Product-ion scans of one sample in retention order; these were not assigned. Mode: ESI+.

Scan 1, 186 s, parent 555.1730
m/e  height
102.0515  13
167.0311  11
170.0312  12
170.9019  12
185.0472  17
211.0257  91
212.0312  13
218.9566  12
220.0980  17
228.9652  15
229.0347  64
230.0481  18
245.0768  16
246.7985  14
247.0490  100
256.1563  11
267.9789  14
293.1696  20
305.0086  15
357.1993  12
383.0939  37
401.1072  12

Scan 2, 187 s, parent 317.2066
m/e  height
97.0624  4
98.0986  24
99.0432  5
102.0574  6
144.1026  10
150.0641  6
157.1308  7
158.0412  5
158.1175  100
176.1169  5
205.2199  4
217.1584  6
221.1358  11
223.1626  7

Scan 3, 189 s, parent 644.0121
m/e  height
185.0939  9
237.0282  10
270.9725  11
359.1803  9
438.1420  11
440.9757  10
456.0286  11
476.0050  10
502.9917  11
518.0044  20
529.0464  11
582.0211  11
583.9438  9
597.9520  12
600.9695  8
602.0258  100
603.0267  15
604.0093  9
637.9718  22
639.9500  11
640.9857  11
644.0043  62

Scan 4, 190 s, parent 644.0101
m/e  height
245.1201  10
331.9471  14
343.9439  11
343.9838  13
364.0464  10
432.9680  13
472.4619  12
476.1884  12
513.9358  13
517.9921  14
542.1828  11
543.9533  12
562.0036  17
582.0096  13
582.0676  11
601.9139  14
602.0236  100
603.0167  33
639.8909  15
640.9775  15
641.5021  24
644.0082  43

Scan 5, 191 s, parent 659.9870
m/e  height
114.0549  19
312.1920  11
313.1392  11
316.1321  12
354.8984  14
362.9233  13
376.0296  12
393.9649  12
452.1049  18
456.7862  22
476.8509  14
477.2168  13
479.9814  9
481.6548  16
487.1172  12
491.1653  10
517.9974  17
602.0233  100
603.0192  12
640.9997  26
641.5128  12
657.9962  12

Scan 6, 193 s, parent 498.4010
m/e  height
127.0844  5
194.9577  5
209.1637  19
210.1469  20
211.1527  10
226.1798  8
227.1675  5
228.1528  5
276.1316  5
327.2853  6
336.2339  11
389.8251  7
433.1496  5
435.2626  6
435.2896  5
435.3303  33
436.3181  7
441.7928  6
453.3399  100
454.0986  6
454.3409  34
455.3520  8

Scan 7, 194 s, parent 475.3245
m/e  height
107.0544  14
157.0097  13
172.1304  11
179.0627  13
204.9746  11
206.0749  12
220.0832  9
240.1437  13
242.9787  8
256.9154  6
260.9153  10
304.8563  8
309.9421  13
316.9886  8
333.1070  9
351.0628  12
413.2578  9
431.2262  7
438.2368  5
475.3291  100

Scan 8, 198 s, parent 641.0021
m/e  height
188.0072  9
247.9142  7
290.9865  10
296.1272  6
300.9188  8
329.1617  6
349.0176  8
352.0613  7
438.8692  9
456.3106  6
481.1710  8
518.0300  6
519.9986  11
540.0023  12
562.0134  8
578.6129  9
582.0175  7
592.2200  5
602.0241  100
603.0247  18
603.0995  7
619.9658  9

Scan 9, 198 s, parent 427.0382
m/e  height
99.0416  13
115.0363  21
123.1111  16
156.9866  10
157.9884  14
159.0633  39
167.0530  10
170.0179  16
185.1012  45
186.1030  9
186.9216  8
187.0933  14
202.0467  17
211.0891  9
214.9091  9
216.1233  100
217.0697  16
242.1424  15
268.1028  15
278.9102  11
301.8737  7
386.2901  13

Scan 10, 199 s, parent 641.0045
m/e  height
123.9656  6
180.8848  8
259.0892  11
297.9972  7
309.0102  9
441.8839  6
455.9648  6
470.1468  7
518.0388  7
539.9834  12
541.9843  6
542.0296  7
557.9431  8
562.0078  10
582.0472  11
601.9155  10
601.9699  14
602.0392  100
603.0414  10
603.0774  9
619.9868  5
641.0098  31

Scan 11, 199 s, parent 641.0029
m/e  height
212.9128  5
225.0705  6
225.9745  8
228.0535  5
250.9851  6
259.1027  5
328.1125  6
331.9611  8
340.1001  5
384.8914  5
455.9837  8
484.9305  5
529.2585  5
539.9977  8
557.9987  5
562.0271  5
582.0234  8
602.0195  100
602.1133  5
603.0190  18
620.9733  8
641.0078  7

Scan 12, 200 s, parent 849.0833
m/e  height
181.0246  12
228.0628  100
336.1616  8
363.0526  10
379.2314  17
415.0809  12
471.1963  10
542.5605  18
576.0145  10
598.9426  8
599.6830  11
622.0325  30
623.1756  9
641.1332  9
644.0453  10
645.0184  12
652.3088  10
672.0563  12
673.8176  8
677.9836  14
693.1738  9
804.0090  9

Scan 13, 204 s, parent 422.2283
m/e  height
116.0687  100
118.0739  7
123.1171  8
136.9924  7
141.1510  10
154.0473  10
158.9246  6
178.0507  10
188.0901  6
210.1305  7
216.9109  5
227.1407  7
229.1502  9
230.8917  5
247.0674  11
249.1278  8
294.8030  9
295.1909  7
313.2098  7
362.0164  10
386.3134  6
405.2266  5

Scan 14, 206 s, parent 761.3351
m/e  height
116.0677  20
120.0755  23
140.0577  14
213.0755  12
213.1231  100
259.1339  22
287.1139  14
328.1570  25
372.7684  13
374.6869  24
383.0083  13
478.9425  12
511.1584  12
524.9267  14
554.2617  15
592.1666  17
596.1349  11
602.0253  19
622.0275  22
644.0088  15
702.9177  12
715.9747  11

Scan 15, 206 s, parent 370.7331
m/e  height
133.0872  100
138.9910  62
156.9994  46
229.9239  56
250.9378  54
268.0934  82
270.0002  65
278.0332  75
297.9951  57
298.1608  38
321.9848  42
326.9159  46
327.1240  44
355.9535  50

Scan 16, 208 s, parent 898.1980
m/e  height
277.1768  100
278.1348  4
278.1830  13
644.0089  14

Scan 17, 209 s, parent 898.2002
m/e  height
277.1771  100
278.1338  5
278.1780  19
279.1815  5
644.0070  18

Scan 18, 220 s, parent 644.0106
m/e  height
148.0590  24
174.0499  21
204.9476  14
264.0106  22
265.9164  13
298.7943  18
399.1117  16
408.1948  18
456.9716  13
459.7534  21
488.8736  12
517.9593  19
520.9672  18
538.0175  21
542.9832  17
561.9979  18
602.0329  93
602.3624  13
603.0212  27
639.9671  25
640.9902  21
644.0110  100

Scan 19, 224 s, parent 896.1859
m/e  height
153.9837  8
185.0961  11
200.9767  10
275.1266  13
275.1590  80
276.1682  31
277.1728  50
278.1798  11
280.9172  11
342.1694  11
351.0091  14
416.9441  12
434.9472  9
482.8430  9
503.0956  9
524.8269  8
555.3176  10
644.0153  100
645.0186  23
713.9460  9
743.8561  9
841.9113  8

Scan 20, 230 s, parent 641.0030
m/e  height
155.1127  27
198.0783  12
214.9700  13
347.0582  16
381.1214  13
424.1110  14
461.0174  15
485.8986  15
490.8077  13
505.0727  13
560.9586  15
571.9700  16
581.9406  15
582.0258  18
601.9124  20
601.9533  19
602.0374  100
603.0219  19
603.0705  27
625.3291  20
631.4953  13
640.9967  29

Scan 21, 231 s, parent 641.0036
m/e  height
162.9162  12
169.0822  11
177.0176  14
267.0233  13
269.9898  13
278.9212  13
310.9926  18
423.0822  11
491.9804  7
511.6818  13
517.9919  13
526.8882  14
537.7646  10
540.0035  20
542.0007  13
562.0060  16
580.9599  8
583.0309  9
602.0217  100
603.0167  36
622.0301  9
637.9865  12

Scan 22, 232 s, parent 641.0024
m/e  height
133.0832  16
173.0901  11
186.1205  10
244.1185  23
311.9498  10
318.9816  15
334.9727  17
355.0962  11
378.8224  21
380.8750  10
440.9604  11
455.9823  12
512.0143  9
535.6511  10
535.9454  18
558.0195  11
581.9976  12
600.9024  12
601.1714  13
602.0270  100
602.1715  11
603.0201  12

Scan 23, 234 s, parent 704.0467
m/e  height
117.9948  17
195.0095  18
212.9933  18
234.0766  12
308.9081  13
308.9809  13
333.0586  14
349.0519  10
404.0543  11
449.0807  11
450.0397  11
501.2971  12
504.9743  15
536.9897  15
540.0134  11
599.9547  16
602.0248  31
617.6716  12
644.0159  100
644.0649  17
685.8859  10
690.2950  13

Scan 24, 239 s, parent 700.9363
m/e  height
96.9576  15
133.0894  22
162.8966  10
177.1102  12
277.2244  9
362.0899  11
362.9977  12
389.1062  9
389.1394  9
391.1292  10
425.8048  14
505.9019  11
507.1382  11
512.1233  11
570.6669  9
584.8830  11
629.0250  10
641.0197  14
644.0101  100
657.3325  14
658.9562  15
667.3826  11

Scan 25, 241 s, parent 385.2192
m/e  height
151.0955  10
152.0107  11
176.9240  10
204.8904  14
251.0746  14
264.2289  12
281.1229  12
296.1933  12
324.2201  11
332.8442  21
385.2200  100

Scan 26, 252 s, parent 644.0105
m/e  height
113.0559  12
140.0713  13
148.9388  15
179.1101  10
223.0215  13
232.9242  9
272.9789  10
352.9466  9
377.1570  15
378.8442  10
449.7321  12
477.9777  9
483.0945  9
525.2952  11
538.0097  17
561.9977  15
582.0104  24
582.9980  10
602.0251  47
603.0171  17
639.9738  15
644.0104  100

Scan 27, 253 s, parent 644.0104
m/e  height
133.0887  13
177.1140  23
192.8863  13
220.1122  14
254.9062  20
269.9052  18
274.9296  17
313.0375  17
369.1927  12
380.8435  16
426.1888  14
456.0008  13
461.7160  13
499.9922  15
537.0919  15
542.0054  19
560.7882  12
578.8116  14
581.9984  14
602.0203  61
639.9745  18
644.0157  100

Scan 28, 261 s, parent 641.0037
m/e  height
124.0817  18
133.0829  9
178.1166  10
220.9362  13
229.0240  14
240.1577  11
285.0128  18
328.9902  11
413.0986  12
473.1079  9
477.9714  11
478.7554  18
490.1432  10
496.2683  10
540.0271  12
556.7938  11
572.6001  14
582.0255  19
595.8002  15
602.0293  100
603.0319  36
632.1456  10

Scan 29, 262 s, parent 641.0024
m/e  height
177.1101  11
234.8107  12
240.1088  11
270.9451  11
290.9851  14
360.9231  12
366.9972  15
373.9642  12
416.4717  19
420.1976  17
470.7471  12
497.1246  11
521.8674  11
543.2289  12
551.0621  15
562.0228  11
562.8912  11
593.2416  12
602.0201  100
603.0437  18
604.0289  24
623.5201  11

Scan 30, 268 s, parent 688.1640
m/e  height
102.0658  18
113.0620  22
133.0876  100
175.0973  14
177.1123  66
196.0820  19
209.1468  19
210.1089  24
221.1363  42
249.1118  18
254.1512  16
265.2087  20
267.1804  15
335.0404  18
363.0026  14
366.2245  15
482.2725  16
540.0172  17
582.0190  17
605.1665  17
622.0352  15
648.7055  15

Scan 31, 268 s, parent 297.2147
m/e  height
123.1148  7
135.1228  10
150.1220  5
161.0932  7
162.1029  6
171.0792  8
176.9344  11
178.1191  39
179.1254  7
195.1483  100
196.1492  9
201.1112  10
207.0769  6
214.9113  10
237.0438  9
238.1305  13
238.1627  6
243.0838  9

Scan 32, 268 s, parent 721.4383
m/e  height
102.0626  29
124.0822  24
132.0720  19
133.0862  100
177.1117  49
190.1201  17
221.1373  22
231.8894  14
276.1584  14
283.1750  15
328.1630  21
481.2719  13
510.1098  16
585.2930  18
596.8594  15
604.1229  14
604.3246  13
625.0198  14
638.8540  13
641.0060  15
649.3295  14
713.9680  16

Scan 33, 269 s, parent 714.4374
m/e  height
117.0922  17
124.0778  19
131.0704  32
133.0854  100
152.0590  18
168.8539  11
177.0849  14
177.1104  55
196.0895  15
200.0466  14
232.1189  13
232.9563  13
264.1605  12
265.1382  19
305.1119  12
306.1565  13
423.1676  14
469.0681  12
503.2964  13
561.0659  13
575.0371  13
644.0039  18

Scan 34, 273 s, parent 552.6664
m/e  height
95.0201  14
102.0681  16
104.1064  13
117.0829  15
124.0808  19
129.0541  9
133.0848  100
144.0777  13
146.0892  23
159.1034  10
174.0722  11
177.1128  39
185.0980  13
188.1000  12
196.0841  11
221.1375  12
327.1490  11
350.1684  10
428.2982  10
467.9172  11
481.2479  12
491.7732  10

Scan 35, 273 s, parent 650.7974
m/e  height
102.0662  22
111.0688  19
117.0969  15
117.9825  20
124.0749  22
133.0838  100
134.0875  15
146.0889  16
147.0409  14
152.0600  19
166.0854  16
168.1047  20
174.0719  24
177.0013  13
177.1136  16
187.0164  16
262.0757  16
266.9696  19
280.1421  14
354.2130  13
375.2116  17
466.9974  13

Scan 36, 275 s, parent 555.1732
m/e  height
102.0652  43
113.0541  16
114.0632  16
124.0829  36
133.0850  100
146.0991  23
177.1099  63
178.8984  21
208.9529  24
219.1130  16
245.0640  22
249.0943  15
262.1381  22
316.6692  22
337.1732  18
414.7985  15
436.1957  19
458.7974  18
459.2070  16
487.2564  19
547.5573  15
553.2947  15

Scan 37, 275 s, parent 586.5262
m/e  height
102.0659  14
115.0732  8
131.0695  7
133.0848  100
143.0777  8
152.0639  10
175.0939  9
177.1101  53
190.1208  7
198.0803  8
199.0921  8
209.1068  7
221.1354  16
233.0674  10
242.3047  8
349.1863  8
393.9705  7
419.2369  9
495.2761  7
558.0081  29
559.0197  10
569.3212  10

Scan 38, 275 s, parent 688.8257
m/e  height
102.1417  13
124.0789  16
131.0689  14
133.0844  100
147.0931  20
157.0781  17
175.0931  16
177.1282  15
221.1467  17
243.1418  13
329.1147  13
333.1933  12
334.0964  15
336.1642  14
437.2426  13
451.9121  15
455.9884  17
457.9763  13
474.3454  13
593.3278  13
622.0847  13
657.9780  14

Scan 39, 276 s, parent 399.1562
m/e  height
105.0671  10
117.9750  12
133.0659  6
133.9694  9
147.1338  8
150.0886  21
151.0788  11
159.9643  7
172.0321  13
232.1682  100
233.1755  7
256.9232  11
300.0510  11
301.0590  14
314.9439  7
322.2069  10
330.9014  6
355.9290  8
362.1276  8
363.1517  6
382.2662  7
396.9559  8

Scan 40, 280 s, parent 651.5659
m/e  height
102.0679  23
113.0566  13
117.0869  17
124.0778  17
131.0702  19
133.0839  100
164.0339  12
166.0907  17
177.1108  44
178.1137  24
190.1214  15
196.0773  13
199.0931  12
210.1221  21
228.0708  12
243.1165  14
352.9375  13
435.2253  12
437.2602  17
507.2721  12
560.3050  12
560.3655  12

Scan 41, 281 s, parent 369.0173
m/e  height
121.0371  38
140.0652  72
156.9960  67
169.9854  53
177.9761  64
211.9318  56
218.1654  60
224.1638  49
229.0656  100
229.9271  69
237.0514  43
254.9268  46
258.9231  54
283.1103  39
288.9832  42
297.9903  42
299.0774  55
308.9808  89
309.9387  36
309.9960  76
324.1321  70

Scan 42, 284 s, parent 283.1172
m/e  height
97.0619  15
98.9727  7
119.0481  100
120.0523  11
140.1016  11
142.9171  11
149.1293  12
186.9182  15
222.1123  5
241.1234  6
267.8237  11

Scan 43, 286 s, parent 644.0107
m/e  height
123.1136  13
128.8680  18
158.1153  14
228.9689  11
249.9989  18
272.9205  20
283.8332  13
321.0113  15
330.8442  20
406.8452  13
425.1750  17
493.9510  12
532.9681  12
537.8974  21
543.0214  17
558.0135  17
562.0134  14
583.0032  11
602.0278  100
603.0312  28
604.0211  14
639.9908  16

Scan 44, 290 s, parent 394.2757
m/e  height
102.0910  8
103.8542  5
106.0678  6
133.0642  13
134.0831  5
149.0219  7
150.0890  58
151.0768  11
197.0634  7
214.1006  6
229.9290  6
232.1674  100
233.1706  24
267.1803  5
279.9807  5
290.9198  7
329.0781  6
334.9107  6
342.9016  5
355.0310  6
361.2598  5
375.2906  6

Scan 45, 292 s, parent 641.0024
m/e  height
111.0432  17
164.9297  9
164.9869  13
217.1026  15
237.1516  12
298.9887  23
305.1572  18
310.9885  13
319.1490  13
394.2001  14
406.8812  14
444.1062  11
455.1623  16
477.9453  10
537.9704  12
540.0109  17
542.0111  9
581.7808  15
594.9574  11
602.0229  100
603.0279  9
640.9972  25

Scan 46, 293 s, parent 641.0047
m/e  height
231.1319  13
384.0224  14
387.1997  16
443.1670  12
444.8264  13
451.8693  11
454.0423  10
458.1392  10
504.7582  21
520.1281  16
521.9996  28
538.0060  10
539.9777  11
540.9869  14
559.6536  14
565.8027  10
570.9492  10
582.0391  11
602.0238  100
622.0320  20
637.3333  17
639.2661  10

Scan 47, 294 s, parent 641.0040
m/e  height
197.0367  11
209.9434  12
230.0206  18
267.1064  16
367.1985  19
395.1299  17
455.1589  12
469.0416  21
488.0549  18
505.2077  16
518.0043  12
529.1481  13
557.1179  12
585.1603  15
593.9965  23
601.2228  18
601.9196  13
602.0276  100
603.0430  12
619.1212  13
637.9939  13
641.0016  27

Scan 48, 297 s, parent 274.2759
m/e  height
100.1137  24
102.0940  63
104.0739  39
106.0930  33
107.0933  27
109.1069  27
163.0512  18
174.1314  35
174.8577  11
186.8690  21
192.1509  39
211.9337  26
212.2426  35
230.1942  36
231.2440  16
231.2727  38
241.2425  17
255.2024  20
256.1908  24
256.2257  24
256.2811  100
257.2988  23

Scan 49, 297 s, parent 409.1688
m/e  height
113.0454  67
154.0437  84
239.0969  100
259.0463  84
281.0516  81
289.0536  56
289.1007  55
292.1982  90
301.1560  93
359.2295  89

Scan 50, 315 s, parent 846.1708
m/e  height
100.9426  6
167.0763  6
168.8649  6
182.8792  7
194.8580  7
212.9115  6
225.1463  23
297.0937  6
313.2195  7
324.1808  5
377.2017  8
432.1022  6
483.8244  5
531.2355  6
543.5697  7
601.9946  5
605.0653  5
644.0091  100
645.0142  12
645.0923  6
711.9137  7
736.0256  6

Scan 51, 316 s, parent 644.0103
m/e  height
115.9612  10
215.1573  13
266.1976  11
310.9337  7
354.9588  8
355.0341  7
373.9681  9
398.8374  7
403.1824  10
405.1951  10
426.0026  9
433.1470  8
541.0101  10
541.0494  6
553.4537  6
561.8600  6
562.0159  12
582.0040  15
601.9642  6
602.0165  44
615.9954  8
644.0136  100

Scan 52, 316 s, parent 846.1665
m/e  height
116.9121  8
209.0045  7
211.0818  9
233.0959  8
261.1218  6
279.1318  6
361.3088  8
409.1682  7
450.6978  7
463.2111  7
480.8805  12
572.9857  9
587.3364  9
620.6964  9
637.0374  7
644.0098  100
645.0124  28
645.0562  6
645.1483  7
679.0192  7
698.9993  7
781.2426  6

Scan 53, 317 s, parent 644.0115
m/e  height
125.9944  13
234.9465  12
288.9212  14
349.9674  14
370.9476  10
401.0956  13
402.8158  11
404.1744  16
443.2447  12
480.8230  16
498.0017  12
499.0549  22
504.2054  26
542.3057  16
582.0026  12
597.9800  10
602.0385  46
603.0134  17
619.9655  18
640.3886  16
640.9815  11
644.0174  100

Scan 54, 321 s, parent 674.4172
m/e  height
186.0692  23
200.0832  14
201.0903  36
202.0989  10
208.0571  20
221.0100  11
245.0840  100
246.0830  12
367.1989  12
407.0956  11
438.6710  15
480.2333  15
515.3123  11
538.8183  13
557.0448  11
562.9821  12
567.0316  12
595.1891  10
612.3383  13
627.1386  17
656.4233  13
674.4209  19

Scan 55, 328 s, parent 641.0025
m/e  height
149.0912  38
204.9780  38
250.1573  45
314.1080  39
332.2023  32
343.0225  49
354.9322  45
366.8971  32
393.0100  38
394.2214  33
432.7293  53
433.0204  38
470.7534  28
511.8842  30
556.9623  45
581.0136  64
599.0095  28
601.9893  100
602.0208  80
602.0531  88
603.9628  43
611.2667  28

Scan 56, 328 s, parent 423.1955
m/e  height
95.0851  58
125.0956  69
141.0683  100
183.1199  36
221.1974  58
281.1983  67
313.2130  43
323.2296  83
341.2412  70
357.0599  63
364.6832  69
408.3274  43

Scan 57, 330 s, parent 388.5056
m/e  height
115.9598  42
125.0206  58
132.0647  55
136.9187  58
264.1316  21
274.0608  42
305.1108  100
318.9319  18
323.1236  62
323.1756  16
341.1314  61
343.1510  31
346.1335  33
348.2179  42
368.7801  22
386.2882  29

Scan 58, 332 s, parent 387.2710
m/e  height
167.0850  11
176.9448  5
205.0930  8
242.1111  5
322.2722  9
323.2290  11
329.1993  8
341.1322  9
362.0582  4
366.1625  5
387.2726  100

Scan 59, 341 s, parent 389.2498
m/e  height
123.0413  14
149.0222  10
155.0031  15
172.0292  15
215.1177  9
271.2077  6
308.2799  9
320.1958  9
364.9207  6
387.2804  11
389.2516  100

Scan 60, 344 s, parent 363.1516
m/e  height
125.0688  15
133.0687  10
152.8845  12
183.0177  15
219.1708  11
233.0444  8
243.0834  11
253.1441  9
299.1470  22
300.1542  8
302.2533  7
309.1663  10
317.1378  100
318.1367  6
319.1369  9
323.1531  15
335.0852  9
335.1480  82
336.1617  18
338.4024  5
353.1572  42
353.3525  12

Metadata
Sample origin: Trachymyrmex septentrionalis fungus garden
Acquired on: maXis
Preparation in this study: Fungus garden extracted with DCM:MeOH 2:1; UPLC on Kinetex 1.7 um C18 column (50x2.1 mm) with maXis Q-TOF (Bruker) ESI MS/MS.
Sample: method: C18 UHPLC, maXis Q-TOF ESI; material: fungus garden; extract: DCM:MeOH 2:1
Title: 20180213 NSF FGA metadata MassIVE
Keywords: Fungus-growing Ants, Trachymyrmex septentrionalis
